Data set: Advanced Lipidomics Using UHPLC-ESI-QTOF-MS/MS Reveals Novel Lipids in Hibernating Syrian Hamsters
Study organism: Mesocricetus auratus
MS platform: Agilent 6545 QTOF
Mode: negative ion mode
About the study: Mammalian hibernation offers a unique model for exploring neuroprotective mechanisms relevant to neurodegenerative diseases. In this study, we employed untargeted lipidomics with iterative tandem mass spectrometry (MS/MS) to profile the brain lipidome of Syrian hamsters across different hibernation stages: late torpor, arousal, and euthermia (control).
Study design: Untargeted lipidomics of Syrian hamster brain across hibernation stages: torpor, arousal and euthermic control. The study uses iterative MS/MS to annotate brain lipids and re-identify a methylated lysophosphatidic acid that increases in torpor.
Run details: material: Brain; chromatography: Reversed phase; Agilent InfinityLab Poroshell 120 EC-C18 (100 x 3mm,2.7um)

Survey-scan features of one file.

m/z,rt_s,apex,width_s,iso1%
703.490,276,3.4e3,4,45
743.483,276,7.2e2,29,69
776.506,276,7.2e2,11,52
818.518,277,8.7e2,20,60
398.313,277,7.2e2,8,-
804.533,278,7.5e2,9,-
185.154,278,5.7e2,61,-
441.033,278,5.1e2,10,-
572.439,278,4.9e2,6,-
798.526,278,7.8e2,13,-
146.967,278,6.0e2,19,-
213.058,278,5.4e2,80,-
569.400,279,7.5e2,4,-
182.970,279,5.2e2,12,-
729.506,279,1.9e3,5,-
521.274,279,1.6e3,75,-
571.435,280,1.0e3,8,-
349.311,280,5.7e2,5,-
802.519,281,1.6e3,16,51
846.547,281,7.0e2,7,-
253.082,281,5.4e2,26,-
581.404,282,2.1e3,6,58
848.564,282,1.0e3,10,54
717.507,282,9.2e2,6,-
800.538,282,8.7e2,11,-
786.525,282,7.6e2,5,-
864.560,282,6.0e2,8,-
475.341,283,2.8e3,4,28
397.331,283,2.1e3,32,-
915.597,283,1.2e3,4,-
784.484,283,1.1e3,12,-
158.975,283,8.4e2,33,-
807.506,284,6.8e2,25,-
271.227,284,6.0e2,70,-
757.465,284,5.8e2,16,-
479.373,285,2.1e3,4,39
917.536,285,1.0e3,5,-
770.503,285,9.5e2,55,-
793.520,285,6.9e2,36,-
784.545,285,6.3e2,5,-
